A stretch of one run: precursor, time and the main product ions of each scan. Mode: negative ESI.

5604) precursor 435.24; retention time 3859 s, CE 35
mass/charge | Relative
171.09 | 84
297.29 | 383
313.52 | 54
315.08 | 345
316.01 | 93
321.32 | 447
335.23 | 205
339.19 | 529
342.36 | 80
349.45 | 179
353.29 | 490
355.12 | 66
363.16 | 345
366.96 | 220
371.33 | 507
374.09 | 61
379.34 | 86
389.13 | 994
390.78 | 177
392.00 | 75
397.17 | 145
398.13 | 151
399.17 | 110
400.32 | 800
407.03 | 156
416.86 | 1000
417.56 | 84
420.41 | 52

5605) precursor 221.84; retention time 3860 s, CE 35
mass/charge | Relative
156.22 | 22
176.96 | 49
177.89 | 125
185.79 | 35
203.92 | 1000
205.05 | 149
206.46 | 23
221.95 | 81

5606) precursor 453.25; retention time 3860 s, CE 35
mass/charge | Relative
200.83 | 215
242.92 | 35
354.08 | 41
360.95 | 23
362.72 | 22
373.42 | 33
391.96 | 21
397.16 | 39
407.39 | 1000
413.22 | 29
417.12 | 26
434.82 | 60
435.56 | 54
436.18 | 35
438.42 | 24

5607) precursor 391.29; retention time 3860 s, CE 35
mass/charge | Relative
227.06 | 48
306.42 | 60
313.28 | 24
317.02 | 30
323.00 | 42
327.25 | 255
331.10 | 21
337.34 | 53
345.20 | 1000
346.95 | 64
349.01 | 21
355.29 | 93
357.48 | 68
373.14 | 191

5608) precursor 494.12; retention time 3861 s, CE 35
mass/charge | Relative
246.04 | 21
402.19 | 20
447.31 | 140
448.43 | 32
455.27 | 250
456.20 | 1000
457.25 | 471
458.28 | 430
476.11 | 59
476.91 | 38
484.32 | 21

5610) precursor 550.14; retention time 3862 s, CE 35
mass/charge | Relative
201.96 | 283
219.79 | 887
283.22 | 22
351.64 | 28
454.21 | 1000
462.59 | 48
481.94 | 29
503.70 | 111
505.11 | 38
512.32 | 37
514.18 | 451
529.93 | 25
532.35 | 51

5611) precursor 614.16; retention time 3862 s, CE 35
mass/charge | Relative
281.98 | 58
325.26 | 122
466.08 | 70
516.52 | 110
518.00 | 673
533.55 | 199
541.59 | 116
551.55 | 141
568.03 | 768
569.68 | 341
570.67 | 112
578.34 | 391
583.30 | 76
590.70 | 172
593.54 | 463
594.42 | 127
595.07 | 219
595.96 | 543
596.78 | 1000
611.08 | 77

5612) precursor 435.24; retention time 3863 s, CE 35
mass/charge | Relative
168.08 | 123
239.87 | 86
259.19 | 61
277.10 | 98
290.17 | 41
315.15 | 134
317.54 | 49
321.27 | 178
335.36 | 197
339.13 | 224
340.30 | 67
353.44 | 1000
367.07 | 205
370.26 | 222
371.22 | 160
373.22 | 140
388.97 | 685
390.75 | 144
393.69 | 98
397.62 | 307
399.44 | 101
400.18 | 251
407.52 | 45
414.90 | 94
415.87 | 175
417.13 | 374
418.14 | 208
420.21 | 66

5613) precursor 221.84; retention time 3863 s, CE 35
mass/charge | Relative
123.07 | 28
135.14 | 45
151.02 | 24
177.00 | 68
178.01 | 77
184.97 | 21
192.98 | 22
202.05 | 45
203.96 | 1000
205.02 | 120
221.98 | 115

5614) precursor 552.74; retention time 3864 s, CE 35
mass/charge | Relative
201.85 | 22
203.92 | 315
219.94 | 189
221.87 | 857
222.82 | 75
258.24 | 54
324.46 | 21
329.15 | 38
417.97 | 28
454.35 | 70
456.35 | 1000
457.47 | 111
460.52 | 20
462.00 | 33
464.36 | 32
481.04 | 21
485.22 | 27
504.78 | 59
506.11 | 41
509.00 | 34
514.33 | 128
515.11 | 85
516.39 | 416
517.31 | 66
534.19 | 35
535.26 | 38
544.77 | 43

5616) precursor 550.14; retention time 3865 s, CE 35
mass/charge | Relative
201.76 | 179
219.91 | 438
285.31 | 24
285.92 | 24
400.06 | 41
407.11 | 36
441.29 | 23
454.29 | 1000
467.84 | 44
470.17 | 24
472.60 | 24
482.80 | 27
483.41 | 20
504.02 | 103
514.32 | 599
526.46 | 22
531.80 | 45
532.64 | 190
549.94 | 28

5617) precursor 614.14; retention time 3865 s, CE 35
mass/charge | Relative
206.82 | 280
255.07 | 764
394.04 | 186
469.26 | 172
502.12 | 227
514.22 | 412
516.55 | 515
517.35 | 866
518.44 | 261
533.25 | 370
534.06 | 201
546.28 | 785
552.12 | 282
554.04 | 317
555.69 | 804
559.21 | 379
567.41 | 809
568.53 | 186
570.08 | 358
570.91 | 730
576.35 | 888
578.56 | 295
596.24 | 744
597.47 | 741
605.95 | 1000
606.91 | 173
608.20 | 995
610.02 | 184

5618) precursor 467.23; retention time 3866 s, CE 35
mass/charge | Relative
197.25 | 185
279.21 | 256
297.22 | 186
299.02 | 667
303.98 | 97
333.16 | 66
355.89 | 176
382.16 | 116
384.07 | 82
387.25 | 96
391.35 | 104
392.93 | 243
395.26 | 333
399.39 | 167
403.51 | 162
407.29 | 88
409.22 | 65
420.41 | 1000
421.14 | 157
422.32 | 225
423.56 | 129
424.83 | 71
429.39 | 143
431.05 | 292
440.23 | 158
447.06 | 197
449.41 | 803
450.03 | 301

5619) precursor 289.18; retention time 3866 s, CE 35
mass/charge | Relative
271.22 | 1000

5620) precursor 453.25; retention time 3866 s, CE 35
mass/charge | Relative
200.89 | 87
297.03 | 26
313.61 | 21
335.42 | 30
363.52 | 22
385.15 | 36
391.14 | 29
407.37 | 1000
408.25 | 46
409.02 | 32
415.36 | 94
431.29 | 74
435.13 | 184
439.45 | 42

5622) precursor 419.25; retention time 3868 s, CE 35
mass/charge | Relative
297.42 | 60
304.90 | 69
313.66 | 31
315.00 | 127
328.90 | 21
331.36 | 29
337.42 | 75
355.31 | 459
371.89 | 31
373.16 | 1000
374.22 | 21
375.42 | 28
384.29 | 59
392.66 | 35
401.91 | 72
404.15 | 25
413.38 | 39

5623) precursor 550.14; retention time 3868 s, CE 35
mass/charge | Relative
201.81 | 100
219.85 | 711
420.14 | 47
454.28 | 1000
479.42 | 45
488.14 | 34
495.79 | 38
504.12 | 92
504.75 | 59
506.14 | 26
512.27 | 201
514.35 | 462
531.92 | 83
533.09 | 98

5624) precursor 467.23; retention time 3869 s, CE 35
mass/charge | Relative
191.98 | 104
231.15 | 73
279.23 | 48
299.04 | 199
321.08 | 78
325.13 | 68
351.22 | 56
371.02 | 458
392.83 | 108
399.17 | 243
403.09 | 128
405.25 | 54
407.18 | 579
408.69 | 233
409.32 | 149
420.27 | 157
421.10 | 1000
421.90 | 141
423.12 | 650
429.09 | 48
432.14 | 214
434.31 | 168
446.98 | 54
448.28 | 129
448.99 | 855
449.80 | 414
450.74 | 63
457.93 | 161

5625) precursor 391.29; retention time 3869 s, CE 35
mass/charge | Relative
196.06 | 20
311.17 | 23
323.19 | 49
327.32 | 166
331.05 | 20
337.39 | 29
341.18 | 31
345.22 | 1000
346.25 | 49
355.29 | 143
373.08 | 199

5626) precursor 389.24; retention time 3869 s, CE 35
mass/charge | Relative
157.22 | 39
173.28 | 33
209.00 | 41
233.17 | 35
261.40 | 57
275.26 | 35
280.86 | 106
283.24 | 47
285.31 | 42
287.35 | 154
289.26 | 122
292.92 | 137
294.22 | 33
303.58 | 36
316.95 | 36
321.04 | 65
325.23 | 40
327.53 | 33
329.32 | 75
330.97 | 60
343.24 | 398
345.11 | 114
353.24 | 97
361.47 | 56
371.30 | 1000
372.52 | 72
373.45 | 58
380.42 | 76

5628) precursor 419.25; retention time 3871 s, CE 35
mass/charge | Relative
237.07 | 27
241.25 | 34
261.08 | 21
337.35 | 150
351.14 | 95
355.29 | 632
373.21 | 1000
373.96 | 27
374.90 | 64
376.02 | 39
381.06 | 73
383.79 | 94
391.22 | 35
392.31 | 21
399.05 | 64
400.11 | 68
401.21 | 139
413.30 | 37

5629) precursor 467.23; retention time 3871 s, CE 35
mass/charge | Relative
152.83 | 71
211.01 | 339
259.09 | 232
268.91 | 85
299.23 | 95
324.97 | 79
337.85 | 85
356.29 | 66
377.85 | 107
380.02 | 186
383.11 | 180
387.18 | 85
399.49 | 81
404.48 | 198
406.58 | 84
410.18 | 79
421.12 | 1000
422.14 | 257
423.29 | 781
425.50 | 121
432.49 | 73
438.84 | 124
439.72 | 122
448.76 | 85
449.52 | 957
450.44 | 595
457.97 | 761
465.24 | 173

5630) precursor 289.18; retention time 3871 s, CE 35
mass/charge | Relative
271.20 | 1000
273.29 | 37

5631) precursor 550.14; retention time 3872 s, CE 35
mass/charge | Relative
203.76 | 98
220.80 | 30
221.90 | 582
305.61 | 24
327.22 | 61
351.20 | 30
391.16 | 34
451.71 | 38
454.28 | 34
456.24 | 1000
462.28 | 43
505.64 | 115
506.43 | 135
507.79 | 60
514.30 | 146
516.34 | 230
529.80 | 41
533.82 | 205
534.70 | 21

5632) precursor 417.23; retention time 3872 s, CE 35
mass/charge | Relative
213.18 | 28
243.14 | 23
246.86 | 25
269.75 | 45
281.36 | 40
289.18 | 63
323.21 | 54
326.95 | 116
335.23 | 76
343.92 | 33
345.04 | 28
349.02 | 54
349.75 | 33
353.33 | 786
357.46 | 31
363.16 | 59
371.18 | 1000
372.90 | 144
375.14 | 63
381.25 | 157
383.59 | 40
389.52 | 33
398.67 | 255
399.56 | 162
407.98 | 59
411.31 | 21
413.11 | 24
414.97 | 80

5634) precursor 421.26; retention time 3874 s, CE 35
mass/charge | Relative
189.21 | 54
243.18 | 31
255.02 | 48
269.06 | 42
271.37 | 57
281.44 | 52
287.37 | 46
306.95 | 49
313.47 | 33
325.25 | 105
333.30 | 70
334.94 | 35
339.23 | 376
353.02 | 69
357.35 | 1000
360.99 | 43
374.76 | 432
375.44 | 272
376.88 | 57
377.73 | 72
380.72 | 90
383.81 | 82
385.13 | 71
386.41 | 82
390.79 | 32
403.23 | 186
404.24 | 112
405.09 | 98

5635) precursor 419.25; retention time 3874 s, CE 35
mass/charge | Relative
279.31 | 33
337.42 | 102
344.47 | 25
353.45 | 48
355.31 | 726
373.24 | 1000
375.44 | 173
376.31 | 24
383.09 | 76
387.59 | 36
400.99 | 137
401.78 | 25
402.42 | 25
413.06 | 22

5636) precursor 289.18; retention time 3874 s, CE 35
mass/charge | Relative
271.30 | 1000
273.34 | 21

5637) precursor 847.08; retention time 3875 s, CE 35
mass/charge | Relative
285.61 | 288
487.53 | 339
516.50 | 302
591.29 | 108
632.60 | 115
761.56 | 141
789.91 | 282
800.19 | 458
801.30 | 96
810.61 | 731
825.52 | 1000
828.08 | 221

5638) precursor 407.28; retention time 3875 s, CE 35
mass/charge | Relative
293.07 | 156
310.95 | 1000
311.97 | 143
329.42 | 37
339.11 | 27
343.36 | 512
353.06 | 23
359.41 | 26
361.33 | 531
362.97 | 33
371.07 | 138
372.13 | 23
389.21 | 759
390.17 | 108
398.25 | 86

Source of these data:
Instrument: LTQ-FT (Thermo Fisher Scientific)
Sample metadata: blank or medium control
Title: LC-MS analysis of parsley
